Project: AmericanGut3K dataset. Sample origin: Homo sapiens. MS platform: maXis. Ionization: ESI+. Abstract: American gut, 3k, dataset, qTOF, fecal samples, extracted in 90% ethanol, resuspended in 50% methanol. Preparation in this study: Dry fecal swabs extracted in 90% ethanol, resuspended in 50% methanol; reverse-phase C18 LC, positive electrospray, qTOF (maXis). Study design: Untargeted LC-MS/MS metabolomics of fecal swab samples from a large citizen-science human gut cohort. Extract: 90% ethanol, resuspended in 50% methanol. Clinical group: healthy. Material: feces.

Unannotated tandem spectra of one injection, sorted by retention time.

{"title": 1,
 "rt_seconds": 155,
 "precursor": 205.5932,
 "ions": [[118.9401, 91], [124.9897, 87], [136.9830, 95], [139.0527, 114], [143.0011, 84], [145.0161, 84], [146.9607, 80], [148.0559, 243], [149.1340, 122], [156.9456, 110], [161.0658, 668], [163.0212, 65], [173.0620, 76], [174.0770, 110], [181.0370, 160], [183.0049, 80], [183.0786, 999], [189.0444, 160]]}

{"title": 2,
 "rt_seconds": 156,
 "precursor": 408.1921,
 "ions": [[349.1832, 437], [350.1880, 55], [408.1914, 999]]}

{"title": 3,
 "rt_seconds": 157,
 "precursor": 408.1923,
 "ions": [[349.1841, 540], [350.1865, 81], [408.1923, 999]]}

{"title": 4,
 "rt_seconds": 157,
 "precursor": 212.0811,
 "ions": [[91.0233, 30], [122.0935, 26], [126.0461, 29], [127.0536, 36], [134.1058, 27], [135.0513, 33], [139.0539, 78], [146.0418, 25], [147.0560, 25], [148.0588, 93], [155.0471, 28], [161.0656, 239], [183.0770, 264], [183.1484, 29], [184.0759, 32], [188.1315, 32], [190.0664, 73], [212.0806, 999]]}

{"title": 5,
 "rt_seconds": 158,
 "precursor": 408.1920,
 "ions": [[349.1828, 597], [350.1845, 78], [408.1924, 999]]}

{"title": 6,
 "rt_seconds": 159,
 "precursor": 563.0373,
 "ions": [[101.0729, 49], [188.1059, 47], [191.0961, 43], [293.0136, 999], [293.0991, 54], [294.0147, 198], [295.0081, 109], [311.0247, 53], [311.1272, 49], [318.9884, 43], [335.0619, 42], [350.9882, 43], [444.0796, 44], [481.2544, 53], [485.1887, 55], [560.1421, 46], [560.2094, 62], [560.3071, 46]]}

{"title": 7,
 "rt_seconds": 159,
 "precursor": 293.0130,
 "ions": [[84.0785, 85], [116.0564, 112], [142.1286, 136], [147.1212, 106], [157.0105, 133], [159.0935, 99], [160.0194, 95], [169.0761, 95], [179.1070, 143], [182.1159, 119], [193.1263, 119], [207.0862, 89], [235.0684, 89], [247.0656, 92], [259.1317, 89], [272.0920, 143], [291.1740, 136], [293.0153, 999]]}

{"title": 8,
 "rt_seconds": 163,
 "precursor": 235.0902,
 "ions": [[84.0827, 130], [90.0066, 148], [103.0399, 130], [126.0428, 134], [133.0381, 170], [139.0482, 161], [147.0363, 184], [148.0573, 179], [159.0567, 211], [161.0543, 161], [161.0881, 143], [168.0560, 148], [175.7962, 211], [196.0859, 134], [223.0280, 148], [226.0865, 157], [233.0740, 148], [235.0925, 999]]}

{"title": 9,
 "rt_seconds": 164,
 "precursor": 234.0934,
 "ions": [[133.0376, 45], [133.1005, 45], [135.0467, 51], [139.0590, 40], [146.0445, 89], [159.0518, 39], [161.0644, 200], [176.1115, 66], [182.0500, 45], [183.0778, 147], [188.0771, 43], [194.8951, 40], [196.0896, 80], [203.0754, 89], [205.0892, 58], [206.0954, 46], [207.0549, 61], [234.0947, 999]]}

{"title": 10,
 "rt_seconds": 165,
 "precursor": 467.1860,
 "ions": [[349.1845, 28], [407.1884, 173], [408.1928, 39], [465.1942, 999], [467.1904, 215]]}

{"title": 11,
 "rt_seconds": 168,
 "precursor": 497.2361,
 "ions": [[186.1056, 19], [225.0980, 36], [257.1354, 23], [275.1083, 20], [281.0903, 21], [286.1941, 20], [324.2048, 20], [383.6817, 23], [385.9250, 20], [437.2377, 75], [438.2311, 46], [453.2690, 20], [466.2667, 29], [495.1507, 25], [495.1866, 43], [495.2405, 647], [495.2934, 148], [497.2366, 999]]}

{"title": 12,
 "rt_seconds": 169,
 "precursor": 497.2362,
 "ions": [[437.2358, 101], [438.2393, 25], [495.2415, 999], [497.2397, 110]]}

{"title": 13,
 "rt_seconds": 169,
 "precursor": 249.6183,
 "ions": [[89.0604, 177], [139.0482, 313], [143.0018, 383], [160.0760, 161], [161.0631, 535], [163.0268, 308], [181.0431, 177], [187.0301, 166], [189.0430, 207], [190.0471, 156], [203.0974, 156], [205.0905, 348], [207.0565, 999], [212.1770, 177], [225.0642, 171], [225.0981, 212], [227.1036, 883], [233.0659, 479]]}

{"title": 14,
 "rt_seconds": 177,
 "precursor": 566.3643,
 "ions": [[87.0439, 25], [89.0590, 290], [133.0853, 335], [134.0876, 22], [177.1119, 138], [221.1370, 33], [265.1658, 24], [547.3323, 672], [548.3337, 163], [549.3377, 46], [564.3593, 999], [566.3627, 63]]}

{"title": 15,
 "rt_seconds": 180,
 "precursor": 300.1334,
 "ions": [[85.0700, 67], [133.0858, 101], [139.0502, 71], [143.0978, 69], [155.0451, 86], [159.0524, 69], [168.0519, 135], [170.0825, 79], [181.0614, 109], [183.1378, 97], [205.0930, 191], [227.1003, 73], [229.1570, 69], [240.1225, 81], [263.1600, 90], [269.1875, 75], [286.0375, 73], [300.1355, 999]]}

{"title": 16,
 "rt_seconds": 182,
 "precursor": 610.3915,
 "ions": [[87.0433, 28], [89.0591, 182], [90.0624, 20], [133.0854, 243], [177.1123, 100], [221.1378, 28], [591.3586, 453], [592.3646, 116], [593.3605, 35], [608.3855, 999], [610.3922, 64]]}

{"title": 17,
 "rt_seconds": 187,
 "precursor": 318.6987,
 "ions": [[80.0540, 132], [87.0481, 32], [89.0295, 35], [89.0594, 756], [102.0672, 311], [107.0693, 33], [120.0813, 39], [124.0802, 207], [133.0854, 999], [134.0885, 43], [146.0939, 99], [155.0991, 245], [164.1023, 51], [168.1087, 44], [177.1120, 307], [178.1188, 64], [199.1249, 90], [221.1378, 95]]}

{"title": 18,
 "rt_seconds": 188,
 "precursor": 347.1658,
 "ions": [[134.0863, 28], [144.0779, 34], [147.0609, 36], [194.1164, 26], [202.0918, 25], [203.0782, 25], [204.0655, 34], [224.0943, 29], [259.0829, 29], [277.0988, 29], [287.1537, 29], [292.1270, 42], [301.2751, 34], [311.1424, 38], [326.1516, 31], [345.1555, 32], [345.2230, 42], [347.1669, 999]]}

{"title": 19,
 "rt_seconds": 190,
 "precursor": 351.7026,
 "ions": [[88.0490, 47], [89.0596, 999], [90.0585, 46], [133.0845, 539], [134.0882, 53], [144.0768, 617], [166.0896, 483], [173.0800, 47], [177.1105, 256], [188.1024, 327], [210.0809, 44], [210.1158, 214], [221.1369, 85], [228.2023, 62], [232.1273, 95], [239.1572, 52], [314.6768, 46], [350.1902, 94]]}

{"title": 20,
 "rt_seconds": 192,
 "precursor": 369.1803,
 "ions": [[87.0430, 40], [89.0589, 108], [118.9470, 48], [133.0819, 42], [177.1149, 82], [196.0924, 40], [198.0237, 64], [199.1283, 91], [210.1108, 89], [239.1572, 55], [247.9358, 90], [273.0159, 42], [284.1834, 41], [306.1682, 40], [317.0139, 43], [345.0433, 66], [367.2752, 59], [369.1824, 999]]}

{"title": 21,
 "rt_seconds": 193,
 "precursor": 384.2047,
 "ions": [[89.0594, 105], [133.0843, 89], [142.0368, 13], [144.0764, 41], [166.0900, 25], [176.9946, 12], [177.1131, 27], [180.0960, 15], [188.1019, 55], [210.1172, 14], [232.0917, 14], [232.1327, 23], [254.1414, 18], [373.2110, 38], [373.7145, 29], [381.6958, 73], [382.1943, 37], [384.2041, 999]]}

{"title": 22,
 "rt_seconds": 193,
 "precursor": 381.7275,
 "ions": [[89.0592, 999], [133.0847, 708], [144.0749, 810], [146.0948, 146], [166.0882, 767], [175.0928, 145], [177.1102, 580], [188.1040, 997], [207.0513, 167], [210.1176, 550], [221.1388, 169], [232.1296, 249], [254.1435, 188], [276.1513, 146], [277.0910, 154], [362.2233, 171], [373.2100, 544], [373.7208, 257]]}

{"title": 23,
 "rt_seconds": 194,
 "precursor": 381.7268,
 "ions": [[89.0587, 999], [124.0785, 90], [133.0846, 564], [144.0770, 547], [166.0876, 474], [177.1112, 396], [178.1133, 86], [188.1006, 373], [196.0907, 82], [207.0571, 82], [210.1198, 353], [221.1344, 104], [232.1278, 146], [233.0732, 125], [254.1424, 128], [276.1537, 134], [373.2110, 275], [374.2174, 81]]}

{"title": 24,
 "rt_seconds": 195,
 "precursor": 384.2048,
 "ions": [[89.0589, 162], [133.0844, 62], [144.0780, 61], [166.0853, 27], [177.1062, 22], [188.0650, 20], [188.1032, 62], [210.1147, 23], [211.1186, 18], [221.1432, 29], [298.1654, 18], [306.1492, 18], [331.9999, 26], [373.2179, 34], [373.7149, 41], [381.6921, 85], [382.2044, 24], [384.2048, 999]]}

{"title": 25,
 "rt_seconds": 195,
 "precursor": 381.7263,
 "ions": [[89.0588, 999], [133.0842, 671], [144.0763, 596], [151.0643, 226], [166.0903, 425], [173.0833, 134], [177.1117, 228], [188.1012, 344], [195.0917, 175], [210.1155, 645], [218.0992, 100], [232.1314, 238], [240.1130, 104], [254.1464, 108], [276.1616, 151], [373.2152, 472], [375.2118, 92], [380.1945, 155]]}

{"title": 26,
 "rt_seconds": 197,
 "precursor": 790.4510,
 "ions": [[338.8901, 14], [695.0859, 14], [786.5001, 28], [787.4110, 14], [788.4966, 27], [790.4493, 999]]}

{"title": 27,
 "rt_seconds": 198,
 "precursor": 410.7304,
 "ions": [[89.0601, 999], [103.0398, 502], [133.0852, 588], [147.0693, 196], [151.0693, 242], [177.1119, 210], [181.0719, 210], [188.1071, 420], [210.1087, 228], [217.1048, 260], [221.1389, 351], [232.1271, 333], [241.1042, 219], [254.1621, 342], [277.1839, 192], [402.2116, 310], [409.1484, 812], [409.2292, 223]]}

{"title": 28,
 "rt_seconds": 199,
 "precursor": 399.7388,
 "ions": [[89.0596, 999], [103.0209, 175], [103.0397, 616], [131.0669, 175], [133.0820, 640], [147.0734, 185], [151.0682, 178], [166.0905, 318], [173.0750, 209], [177.1120, 349], [231.1326, 171], [243.1572, 161], [251.2243, 161], [272.1280, 161], [345.2014, 161], [357.0005, 202], [384.2375, 393], [398.1991, 380]]}

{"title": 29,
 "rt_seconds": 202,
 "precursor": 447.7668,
 "ions": [[80.0559, 190], [89.0589, 895], [133.0855, 751], [144.0769, 284], [166.0908, 345], [177.1135, 713], [188.1011, 392], [207.0532, 155], [210.1190, 817], [221.1375, 317], [239.1492, 159], [243.1531, 173], [254.1482, 169], [277.1023, 127], [428.2657, 279], [436.7686, 161], [439.2541, 999], [439.7549, 550]]}

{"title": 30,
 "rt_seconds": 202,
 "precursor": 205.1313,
 "ions": [[86.0947, 72], [144.0867, 61], [149.1350, 132], [166.0827, 48], [175.0796, 66], [178.1001, 80], [178.1225, 533], [187.0300, 98], [196.1261, 72], [205.1336, 999]]}

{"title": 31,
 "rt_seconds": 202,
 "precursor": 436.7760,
 "ions": [[89.0587, 999], [124.0806, 141], [133.0855, 573], [144.0760, 184], [155.0993, 159], [166.0907, 306], [177.1114, 408], [178.1110, 82], [188.1015, 129], [199.1249, 230], [210.1167, 60], [221.1380, 269], [243.1502, 60], [254.1418, 56], [265.1639, 103], [428.2600, 68], [435.2213, 438], [436.7734, 80]]}

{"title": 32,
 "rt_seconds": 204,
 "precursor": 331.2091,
 "ions": [[123.1178, 16], [127.0764, 17], [135.1203, 16], [154.0650, 16], [212.0977, 15], [232.1209, 16], [249.1278, 18], [255.1120, 16], [257.1128, 17], [264.0685, 16], [278.1017, 21], [301.1169, 22], [309.2325, 18], [329.1483, 55], [329.1927, 115], [329.2334, 20], [329.6878, 20], [331.2094, 999]]}

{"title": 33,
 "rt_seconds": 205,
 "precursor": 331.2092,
 "ions": [[96.0779, 19], [103.0368, 20], [130.0676, 27], [137.1351, 21], [155.0957, 21], [171.0822, 19], [177.1126, 20], [203.1387, 18], [228.9798, 16], [236.1382, 16], [289.1947, 18], [291.1085, 18], [300.3236, 17], [311.1168, 17], [315.0872, 21], [329.1585, 51], [329.1950, 124], [331.2107, 999]]}

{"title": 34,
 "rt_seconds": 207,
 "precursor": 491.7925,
 "ions": [[87.0425, 141], [89.0586, 852], [133.0845, 999], [144.0768, 223], [166.0908, 206], [177.1106, 513], [188.1043, 353], [210.1176, 249], [221.1362, 196], [232.1337, 124], [243.1503, 116], [254.1400, 144], [276.1585, 174], [472.2845, 126], [480.8012, 212], [483.2791, 739], [483.7787, 355], [491.7919, 339]]}

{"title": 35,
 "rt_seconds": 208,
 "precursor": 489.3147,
 "ions": [[89.0591, 999], [103.0373, 197], [133.0848, 993], [144.0770, 395], [166.0912, 498], [173.0806, 188], [175.0966, 240], [177.1110, 593], [188.1001, 436], [193.0505, 279], [210.1135, 352], [221.1380, 347], [232.1289, 238], [254.1420, 246], [472.2990, 197], [480.8029, 190], [481.3100, 182], [483.2776, 478]]}

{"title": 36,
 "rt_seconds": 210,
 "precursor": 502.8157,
 "ions": [[87.0420, 119], [89.0597, 750], [90.0631, 71], [133.0855, 999], [134.0876, 73], [155.0978, 69], [166.0892, 152], [177.1121, 635], [188.1043, 208], [199.1280, 104], [210.1148, 137], [221.1366, 405], [232.1270, 129], [243.1501, 91], [254.1444, 106], [265.1652, 90], [397.2415, 108], [501.2608, 562]]}

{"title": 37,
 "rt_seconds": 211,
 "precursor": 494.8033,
 "ions": [[80.0556, 56], [87.0421, 79], [89.0592, 805], [102.0670, 52], [124.0806, 221], [133.0849, 999], [134.0923, 77], [146.0929, 165], [155.0984, 237], [175.0901, 59], [177.1122, 749], [178.1160, 52], [199.1262, 196], [221.1355, 197], [243.1536, 155], [265.1686, 78], [483.2820, 59], [493.2423, 48]]}

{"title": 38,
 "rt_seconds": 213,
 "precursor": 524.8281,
 "ions": [[89.0593, 999], [102.0679, 150], [133.0854, 997], [134.0871, 84], [144.0766, 111], [155.0988, 229], [166.0903, 268], [177.1125, 658], [178.1168, 84], [188.1033, 202], [199.1244, 142], [210.1143, 160], [221.1383, 276], [232.1281, 133], [243.1513, 131], [265.1652, 129], [516.3205, 91], [523.2769, 472]]}

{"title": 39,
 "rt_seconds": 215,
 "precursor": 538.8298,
 "ions": [[80.0546, 173], [87.0423, 80], [89.0588, 999], [90.0623, 85], [102.0677, 116], [124.0824, 63], [131.0698, 76], [133.0865, 946], [134.0895, 73], [142.0893, 63], [146.0949, 75], [155.1003, 156], [177.1117, 767], [178.1153, 58], [199.1260, 395], [221.1381, 315], [265.1648, 100], [535.8008, 74]]}

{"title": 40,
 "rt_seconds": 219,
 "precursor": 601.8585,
 "ions": [[89.0585, 782], [133.0852, 668], [144.0766, 121], [166.0900, 153], [177.1111, 410], [210.1142, 87], [221.1402, 166], [232.1296, 184], [254.1436, 135], [276.1576, 90], [590.8660, 273], [591.3732, 247], [593.3428, 536], [593.8463, 557], [599.2274, 88], [599.3839, 131], [599.8811, 135], [601.8574, 999]]}

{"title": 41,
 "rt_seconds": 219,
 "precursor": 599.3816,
 "ions": [[89.0587, 999], [133.0836, 907], [144.0767, 394], [166.0893, 185], [177.1125, 218], [188.1023, 366], [210.1125, 149], [221.1371, 164], [232.1270, 391], [254.1398, 226], [259.0894, 113], [590.8665, 416], [591.3661, 176], [591.8734, 151], [593.3460, 806], [593.8458, 448], [596.3419, 107], [599.3815, 633]]}

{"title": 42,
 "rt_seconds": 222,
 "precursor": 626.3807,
 "ions": [[87.0434, 43], [89.0586, 267], [102.0681, 40], [133.0849, 264], [155.1001, 43], [177.1115, 200], [199.1258, 80], [221.1391, 159], [245.9382, 32], [246.9212, 42], [265.1623, 60], [615.3625, 40], [622.0298, 59], [623.0344, 999], [623.8734, 136], [624.0325, 284], [624.3733, 63], [624.8735, 39]]}

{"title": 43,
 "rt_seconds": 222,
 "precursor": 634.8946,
 "ions": [[87.0421, 180], [89.0593, 800], [117.0879, 115], [124.0799, 106], [133.0844, 999], [166.0905, 226], [177.1116, 495], [188.1007, 95], [210.1178, 104], [221.1377, 252], [254.1423, 195], [265.1614, 147], [276.1574, 129], [317.7050, 109], [441.2694, 97], [631.8655, 105], [633.3363, 298], [634.8885, 237]]}

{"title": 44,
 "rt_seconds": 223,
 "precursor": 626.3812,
 "ions": [[89.0594, 201], [133.0850, 181], [177.1123, 81], [199.1261, 82], [221.1391, 44], [243.1520, 36], [245.9386, 62], [248.9170, 28], [265.1629, 31], [267.9421, 25], [477.9858, 29], [541.0081, 86], [615.8597, 26], [622.0313, 56], [623.0327, 999], [623.3206, 29], [623.8690, 31], [624.0340, 246]]}

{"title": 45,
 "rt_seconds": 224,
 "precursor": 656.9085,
 "ions": [[87.0457, 105], [89.0588, 994], [133.0855, 999], [144.0786, 142], [155.0985, 115], [166.0901, 200], [177.1116, 581], [188.1010, 161], [210.1164, 350], [221.1394, 272], [232.1228, 99], [243.1483, 136], [252.1735, 96], [295.6935, 151], [648.3932, 126], [653.8732, 132], [655.3575, 490], [656.9029, 226]]}

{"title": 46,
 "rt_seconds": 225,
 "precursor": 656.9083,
 "ions": [[89.0588, 724], [103.0397, 357], [133.0847, 999], [144.0783, 180], [166.0902, 261], [177.1129, 580], [188.1029, 634], [210.1186, 340], [219.1211, 163], [221.1378, 357], [232.1284, 340], [243.1509, 169], [265.1625, 240], [266.1663, 166], [276.1552, 210], [635.3981, 169], [655.3472, 310], [656.9087, 335]]}

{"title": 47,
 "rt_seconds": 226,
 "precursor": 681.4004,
 "ions": [[89.0579, 852], [117.0902, 172], [133.0865, 999], [146.0954, 112], [166.0891, 157], [175.0990, 142], [177.1129, 472], [221.1398, 413], [232.1284, 192], [309.1861, 118], [397.2401, 175], [670.9132, 133], [677.8674, 254], [678.8723, 123], [678.9245, 220], [679.2878, 187], [679.4229, 424], [681.4020, 209]]}

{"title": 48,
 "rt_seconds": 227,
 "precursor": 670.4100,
 "ions": [[87.0419, 175], [89.0591, 999], [117.0919, 120], [124.0766, 112], [133.0839, 964], [155.1010, 171], [168.1087, 104], [177.1117, 577], [199.1212, 102], [204.0688, 89], [208.1350, 100], [221.1379, 493], [265.1634, 266], [309.1914, 89], [530.3253, 91], [667.3594, 104], [667.8928, 102], [668.8955, 205]]}

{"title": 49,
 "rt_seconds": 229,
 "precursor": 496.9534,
 "ions": [[80.0531, 126], [87.0460, 132], [89.0588, 946], [102.0641, 120], [133.0855, 999], [144.0774, 254], [166.0916, 359], [177.1124, 369], [178.1149, 122], [188.1025, 516], [210.1127, 110], [221.1152, 227], [221.1409, 132], [232.1344, 134], [233.7937, 124], [235.7918, 144], [254.1417, 165], [309.1651, 118]]}

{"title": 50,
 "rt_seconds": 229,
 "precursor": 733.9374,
 "ions": [[87.0460, 80], [89.0602, 232], [133.0850, 294], [144.0777, 183], [177.1130, 80], [221.1429, 199], [606.3491, 71], [628.3589, 91], [722.9471, 154], [723.4489, 200], [724.4554, 71], [725.4302, 105], [725.9234, 138], [726.4234, 88], [731.3115, 137], [731.4601, 334], [731.9663, 306], [733.9385, 999]]}

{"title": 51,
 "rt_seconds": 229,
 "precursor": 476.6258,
 "ions": [[80.0540, 218], [87.0421, 133], [89.0587, 667], [90.0621, 73], [102.0685, 268], [111.0707, 87], [124.0807, 163], [131.0724, 72], [133.0852, 999], [146.0932, 102], [155.0989, 274], [164.1039, 50], [168.1057, 113], [175.0896, 65], [177.1115, 851], [188.1070, 52], [199.1257, 119], [221.1393, 227]]}

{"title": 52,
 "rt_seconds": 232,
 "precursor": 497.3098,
 "ions": [[80.0536, 205], [89.0590, 999], [102.0673, 135], [124.0796, 110], [131.0685, 86], [133.0852, 359], [147.0657, 73], [155.1018, 137], [166.0883, 184], [168.1047, 154], [177.1108, 475], [190.1220, 81], [199.1232, 63], [221.1404, 119], [243.1545, 61], [254.1411, 111], [265.1682, 59], [276.1634, 55]]}

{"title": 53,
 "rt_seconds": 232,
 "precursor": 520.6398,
 "ions": [[80.0544, 61], [87.0426, 160], [89.0589, 623], [102.0671, 232], [117.0898, 103], [124.0823, 121], [131.0685, 54], [133.0847, 999], [144.0778, 201], [146.0935, 239], [155.0985, 199], [166.0895, 82], [177.1113, 583], [188.1027, 126], [199.1275, 205], [210.1173, 92], [221.1399, 230], [232.1291, 123]]}

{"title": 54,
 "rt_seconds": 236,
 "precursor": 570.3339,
 "ions": [[87.0415, 124], [89.0593, 596], [133.0855, 999], [144.0773, 205], [155.0992, 317], [177.1134, 682], [188.1063, 152], [199.1253, 395], [210.1157, 271], [221.1395, 213], [232.1335, 205], [243.1508, 132], [245.1376, 132], [254.1418, 185], [298.1645, 132], [564.6597, 195], [564.9945, 162], [570.3412, 229]]}

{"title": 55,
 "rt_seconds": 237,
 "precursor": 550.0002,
 "ions": [[80.0543, 123], [87.0448, 225], [89.0602, 479], [124.0817, 111], [131.0720, 106], [133.0842, 863], [146.0990, 182], [155.0984, 241], [166.0889, 162], [168.1027, 141], [177.1115, 999], [178.1124, 124], [188.1008, 189], [199.1250, 386], [210.1185, 121], [221.1361, 312], [243.1519, 108], [420.1532, 108]]}

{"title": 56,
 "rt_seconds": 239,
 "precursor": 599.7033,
 "ions": [[80.8824, 161], [89.0604, 553], [124.0851, 150], [133.0851, 999], [155.1005, 203], [168.1052, 120], [175.0952, 144], [177.1107, 398], [188.0768, 197], [210.1302, 174], [221.1242, 185], [270.8449, 141], [276.1582, 218], [425.2639, 150], [536.4406, 123], [585.3317, 147], [592.3910, 161], [596.3513, 132]]}

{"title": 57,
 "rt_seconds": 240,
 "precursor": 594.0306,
 "ions": [[80.0552, 168], [87.0455, 165], [89.0604, 742], [133.0866, 999], [142.0921, 150], [144.0786, 197], [146.0970, 212], [155.1018, 362], [159.1018, 186], [166.0872, 162], [168.1056, 209], [174.0078, 124], [177.1107, 365], [221.1382, 171], [224.1312, 121], [287.0870, 153], [299.1818, 136], [470.2563, 159]]}

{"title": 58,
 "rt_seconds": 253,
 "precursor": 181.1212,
 "ions": [[81.0709, 116], [93.0790, 116], [107.0856, 92], [120.0797, 68], [121.0625, 89], [121.0992, 83], [122.1031, 98], [125.0633, 71], [127.0582, 95], [135.1163, 184], [139.0757, 98], [140.0490, 92], [142.9648, 77], [145.0970, 98], [154.0630, 122], [163.1161, 71], [166.0501, 95], [181.1225, 999]]}

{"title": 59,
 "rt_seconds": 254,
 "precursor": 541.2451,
 "ions": [[80.0540, 112], [89.0602, 236], [97.0674, 124], [133.0840, 185], [146.0933, 172], [208.1163, 112], [223.1617, 105], [277.0970, 102], [305.0739, 105], [322.1485, 121], [413.1482, 102], [467.0103, 112], [473.7583, 105], [481.2105, 115], [503.5063, 109], [524.2742, 112], [527.2912, 105], [541.2418, 999]]}

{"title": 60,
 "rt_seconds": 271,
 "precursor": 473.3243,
 "ions": [[93.0673, 43], [119.0827, 64], [123.0820, 46], [147.1144, 38], [163.1129, 58], [175.1501, 50], [189.1261, 49], [193.1037, 45], [207.1443, 80], [227.1483, 48], [435.2969, 54], [437.2993, 41], [451.1536, 42], [455.3078, 66], [456.3229, 42], [471.2596, 45], [471.3124, 46], [473.3281, 999]]}

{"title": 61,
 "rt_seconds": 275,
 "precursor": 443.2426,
 "ions": [[95.0477, 155], [161.0961, 155], [162.0878, 115], [171.0783, 155], [185.1043, 123], [193.1255, 132], [223.1201, 120], [227.1048, 123], [229.0857, 140], [261.1813, 135], [271.1407, 186], [293.6848, 115], [389.2050, 120], [407.2301, 166], [407.2883, 215], [423.3200, 123], [441.2122, 220], [443.2442, 999]]}

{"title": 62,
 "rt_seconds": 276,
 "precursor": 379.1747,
 "ions": [[79.0560, 80], [113.0590, 78], [131.0822, 67], [134.0480, 78], [143.0878, 86], [147.0805, 63], [159.1170, 61], [169.1236, 57], [199.1038, 110], [201.1238, 57], [251.0452, 61], [284.6993, 67], [303.6978, 74], [315.1384, 57], [319.1443, 100], [362.2858, 141], [377.2186, 80], [379.1697, 999]]}

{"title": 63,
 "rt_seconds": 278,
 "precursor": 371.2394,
 "ions": [[95.0833, 100], [116.0431, 85], [135.1172, 91], [155.9997, 115], [167.9384, 85], [168.9598, 79], [177.1262, 294], [186.1852, 103], [211.1339, 112], [237.1530, 142], [248.7849, 94], [287.9486, 109], [327.9889, 115], [333.2126, 79], [362.0118, 103], [367.9524, 85], [369.1916, 318], [371.2397, 999]]}

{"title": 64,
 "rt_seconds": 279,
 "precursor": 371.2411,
 "ions": [[149.0889, 102], [157.0725, 121], [159.0513, 102], [175.0607, 102], [177.1256, 150], [182.9678, 102], [185.0269, 197], [242.1420, 121], [247.9347, 264], [259.0898, 118], [309.1368, 99], [327.9694, 111], [327.9968, 102], [354.2351, 127], [358.0100, 140], [369.1819, 121], [369.4324, 137], [371.2421, 999]]}

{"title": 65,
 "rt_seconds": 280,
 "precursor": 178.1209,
 "ions": [[119.0445, 107], [120.0745, 37], [136.1166, 68], [160.0667, 59], [162.1361, 32], [178.1224, 999]]}

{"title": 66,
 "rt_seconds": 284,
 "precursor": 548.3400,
 "ions": [[133.0902, 179], [157.0658, 143], [211.1226, 215], [230.2106, 157], [255.1483, 430], [256.1544, 193], [271.1425, 161], [273.1809, 197], [345.1685, 148], [422.2395, 999], [423.2455, 582], [431.2350, 197], [432.2134, 134], [462.3011, 148], [504.9601, 143], [511.3250, 170], [545.3289, 260], [548.3354, 537]]}

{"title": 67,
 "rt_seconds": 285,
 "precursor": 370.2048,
 "ions": [[95.0840, 43], [109.1007, 75], [131.0134, 63], [131.0898, 45], [132.0104, 79], [132.0980, 46], [192.1426, 40], [277.0574, 40], [303.1836, 53], [310.1898, 87], [322.1979, 41], [324.2018, 87], [324.7707, 65], [325.2086, 64], [332.9356, 56], [360.0109, 40], [368.2648, 50], [370.2079, 999]]}

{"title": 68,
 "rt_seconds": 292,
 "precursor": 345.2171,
 "ions": [[91.9403, 69], [131.0566, 53], [146.0616, 53], [148.0736, 57], [184.0747, 83], [185.1534, 48], [186.0889, 83], [217.0586, 52], [219.0759, 76], [225.1454, 55], [260.1495, 57], [285.1982, 167], [307.2508, 79], [309.0742, 53], [319.2914, 64], [328.1932, 77], [343.1253, 76], [345.2170, 999]]}

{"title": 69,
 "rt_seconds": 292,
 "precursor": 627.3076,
 "ions": [[133.0827, 61], [228.9089, 52], [239.1659, 62], [287.9590, 54], [299.2619, 55], [345.1764, 80], [415.9785, 52], [470.2631, 103], [477.9931, 55], [481.0004, 65], [595.3469, 126], [596.3444, 85], [623.0211, 76], [623.0673, 74], [624.0322, 999], [625.0463, 211], [625.2280, 52], [627.2996, 134]]}

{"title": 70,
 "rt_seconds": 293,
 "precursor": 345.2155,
 "ions": [[83.0837, 62], [146.0588, 56], [163.0770, 47], [174.0556, 60], [179.1778, 54], [186.0822, 56], [189.1610, 58], [191.1364, 72], [219.0706, 80], [253.0671, 49], [263.0782, 49], [284.2024, 78], [285.1972, 85], [325.1955, 56], [327.2071, 116], [343.1287, 87], [343.2117, 211], [345.2188, 999]]}

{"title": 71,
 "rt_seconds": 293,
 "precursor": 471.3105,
 "ions": [[85.0708, 139], [113.0618, 114], [113.0944, 123], [147.1144, 247], [159.1138, 177], [160.1048, 111], [214.0425, 111], [235.1552, 164], [237.1552, 111], [245.1624, 123], [246.2344, 136], [419.2857, 126], [453.3306, 259], [468.2350, 114], [469.2034, 999], [469.2547, 209], [469.2937, 209], [471.3091, 322]]}

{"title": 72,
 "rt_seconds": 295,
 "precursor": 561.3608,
 "ions": [[117.0906, 215], [145.1015, 96], [147.1178, 99], [171.1229, 81], [229.2043, 93], [247.1710, 142], [257.1647, 90], [259.1696, 186], [293.0512, 116], [299.2544, 160], [390.2681, 84], [399.1696, 84], [479.3401, 81], [496.2895, 84], [506.7451, 93], [513.2645, 110], [559.2242, 102], [561.3577, 999]]}

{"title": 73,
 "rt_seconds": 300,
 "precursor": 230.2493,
 "ions": [[92.0883, 44], [117.0666, 36], [148.0895, 42], [149.0873, 42], [153.1244, 52], [187.9622, 38], [212.2343, 113], [230.2498, 999]]}

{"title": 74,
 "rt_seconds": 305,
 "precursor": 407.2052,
 "ions": [[97.0316, 66], [99.0827, 92], [133.0768, 74], [149.0265, 68], [149.1339, 78], [168.1130, 64], [187.1527, 64], [194.8967, 78], [223.1761, 70], [265.0291, 86], [268.2611, 84], [283.2674, 66], [334.8304, 98], [347.1873, 183], [361.2767, 64], [391.0765, 68], [405.1958, 88], [407.2049, 999]]}
